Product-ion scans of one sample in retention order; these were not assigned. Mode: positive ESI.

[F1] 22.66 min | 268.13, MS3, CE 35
(129.005,24)
(167.148,28)
(177.967,22)
(212.126,1000)
(213.148,39)
(252.041,76)

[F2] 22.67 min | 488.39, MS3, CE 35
(175.003,382)
(226.222,59)
(278.205,40)
(286.352,43)
(296.108,121)
(314.174,56)
(315.152,57)
(331.490,111)
(338.394,146)
(356.136,45)
(373.450,42)
(401.404,65)
(405.173,85)
(428.028,108)
(440.216,112)
(442.041,60)
(452.269,141)
(453.248,39)
(458.120,152)
(470.325,1000)
(471.129,130)
(471.802,182)

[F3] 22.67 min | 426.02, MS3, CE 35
(178.208,95)
(211.871,877)
(216.842,270)
(251.084,487)
(337.445,155)
(372.631,196)
(376.354,494)
(379.351,185)
(381.459,393)
(389.973,383)
(417.189,1000)

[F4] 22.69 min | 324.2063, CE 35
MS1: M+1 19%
(268.131,1000)

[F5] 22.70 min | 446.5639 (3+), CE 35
(244.584,161)
(251.125,70)
(309.743,130)
(318.790,64)
(361.279,111)
(376.281,329)
(408.455,77)
(412.043,225)
(417.046,233)
(425.782,487)
(426.492,191)
(440.735,88)
(488.366,1000)
(489.348,170)
(535.920,256)
(544.507,188)
(583.208,58)
(587.575,203)
(600.899,152)
(702.461,80)
(733.437,140)
(850.722,61)

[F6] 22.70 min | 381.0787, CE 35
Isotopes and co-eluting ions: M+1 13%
(226.788,1000)
(305.285,326)
(316.661,547)
(320.324,860)
(335.277,488)
(337.132,364)
(340.182,923)
(345.079,389)
(362.841,933)
(365.845,614)

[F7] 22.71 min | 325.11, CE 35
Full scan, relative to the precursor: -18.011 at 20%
(212.101,56)
(212.972,29)
(268.220,1000)
(269.257,987)
(288.856,108)
(297.237,30)

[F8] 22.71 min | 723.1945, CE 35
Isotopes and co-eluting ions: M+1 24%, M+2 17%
(341.048,88)
(380.972,118)
(619.883,160)
(641.999,1000)
(686.737,536)

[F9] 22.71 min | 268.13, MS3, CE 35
(212.044,1000)
(252.227,72)

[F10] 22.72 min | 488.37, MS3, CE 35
(157.831,35)
(174.939,266)
(268.161,21)
(269.184,34)
(313.979,22)
(371.213,29)
(384.371,46)
(410.123,31)
(428.367,48)
(440.143,102)
(452.410,134)
(453.489,64)
(455.262,36)
(458.292,80)
(470.327,955)
(471.361,1000)

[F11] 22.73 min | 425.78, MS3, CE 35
(138.147,157)
(223.619,243)
(251.214,635)
(319.331,672)
(361.395,181)
(367.267,508)
(376.370,648)
(379.254,334)
(389.924,156)
(397.302,185)
(403.023,453)
(408.481,197)
(410.619,64)
(411.738,463)
(416.864,1000)

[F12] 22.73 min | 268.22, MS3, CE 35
(212.152,1000)
(213.169,93)
(251.918,47)

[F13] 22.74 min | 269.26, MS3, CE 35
(122.141,24)
(212.089,298)
(213.053,1000)
(253.122,94)

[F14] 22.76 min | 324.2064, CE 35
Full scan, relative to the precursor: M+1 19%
(212.027,33)
(268.153,1000)

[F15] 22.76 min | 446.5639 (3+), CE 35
(244.668,149)
(309.745,87)
(361.213,138)
(367.496,137)
(376.206,199)
(377.062,98)
(391.359,65)
(408.375,76)
(411.977,277)
(416.768,98)
(417.454,80)
(425.960,651)
(472.231,66)
(488.364,1000)
(489.318,180)
(535.569,292)
(536.455,79)
(544.773,116)
(587.509,213)
(601.090,186)
(702.431,133)
(850.613,114)

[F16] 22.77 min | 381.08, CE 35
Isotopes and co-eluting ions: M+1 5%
(197.048,200)
(332.323,147)
(335.155,582)
(339.789,473)
(363.188,593)
(371.829,1000)

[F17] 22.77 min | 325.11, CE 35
(247.056,35)
(268.195,642)
(269.274,1000)
(289.142,49)

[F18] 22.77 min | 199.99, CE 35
(136.032,21)
(158.913,1000)
(182.120,37)

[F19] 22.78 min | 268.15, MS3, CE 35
(212.115,1000)
(252.169,50)

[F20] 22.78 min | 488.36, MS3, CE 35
(175.100,213)
(208.367,43)
(237.006,41)
(244.081,52)
(296.246,84)
(332.283,35)
(341.406,46)
(356.514,33)
(373.370,103)
(374.451,65)
(384.206,47)
(401.392,68)
(423.129,59)
(427.466,48)
(428.213,89)
(436.244,137)
(440.630,31)
(452.010,59)
(454.357,98)
(458.384,191)
(470.367,1000)
(471.301,934)

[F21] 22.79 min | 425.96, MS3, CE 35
(205.869,164)
(242.104,138)
(251.378,222)
(272.186,51)
(279.812,82)
(309.996,198)
(327.173,96)
(335.788,387)
(337.305,129)
(344.216,256)
(362.339,670)
(367.404,282)
(368.696,81)
(376.469,1000)
(379.177,189)
(396.312,419)
(404.222,85)
(408.269,143)
(411.983,469)
(416.940,482)

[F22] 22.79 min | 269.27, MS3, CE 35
(212.050,385)
(213.141,1000)
(252.136,21)
(253.197,85)

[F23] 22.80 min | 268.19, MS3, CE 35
(184.284,50)
(212.055,1000)
(213.205,112)

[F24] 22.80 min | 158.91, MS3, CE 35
(96.795,1000)
(114.840,395)
(117.853,109)
(128.841,58)

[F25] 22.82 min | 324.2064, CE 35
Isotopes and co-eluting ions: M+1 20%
(212.052,36)
(268.201,1000)

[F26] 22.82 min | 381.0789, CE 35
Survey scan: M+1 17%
(320.901,419)
(335.136,206)
(340.050,494)
(363.237,1000)

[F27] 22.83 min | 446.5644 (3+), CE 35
(244.713,218)
(309.684,143)
(318.784,100)
(361.400,139)
(376.271,282)
(376.954,185)
(391.288,109)
(411.970,286)
(417.100,145)
(425.935,694)
(488.317,1000)
(489.313,302)
(507.374,66)
(535.708,188)
(544.543,58)
(582.710,73)
(587.497,205)
(588.553,97)
(601.086,202)
(702.594,69)
(733.276,91)
(850.555,71)

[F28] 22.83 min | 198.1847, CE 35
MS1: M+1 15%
(68.895,157)
(79.096,54)
(83.009,978)
(85.899,90)
(93.003,182)
(94.917,583)
(97.007,1000)
(98.114,131)
(107.116,289)
(111.121,402)
(113.898,284)
(121.066,194)
(122.976,200)
(125.098,463)
(128.029,278)
(142.049,145)
(157.017,562)
(162.932,477)
(179.892,354)
(180.925,128)

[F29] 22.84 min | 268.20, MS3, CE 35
(212.136,1000)
(252.168,70)

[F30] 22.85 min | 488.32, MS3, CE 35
(175.344,84)
(176.268,43)
(296.277,41)
(340.960,143)
(385.371,68)
(391.332,78)
(436.372,43)
(440.350,153)
(470.354,1000)
(471.528,308)
(472.539,35)

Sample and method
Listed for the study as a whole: food metagenome, blank sample
MS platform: LTQ-FT (Thermo Fisher Scientific)
This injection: organism: food metagenome; food: Liquid milk
Title: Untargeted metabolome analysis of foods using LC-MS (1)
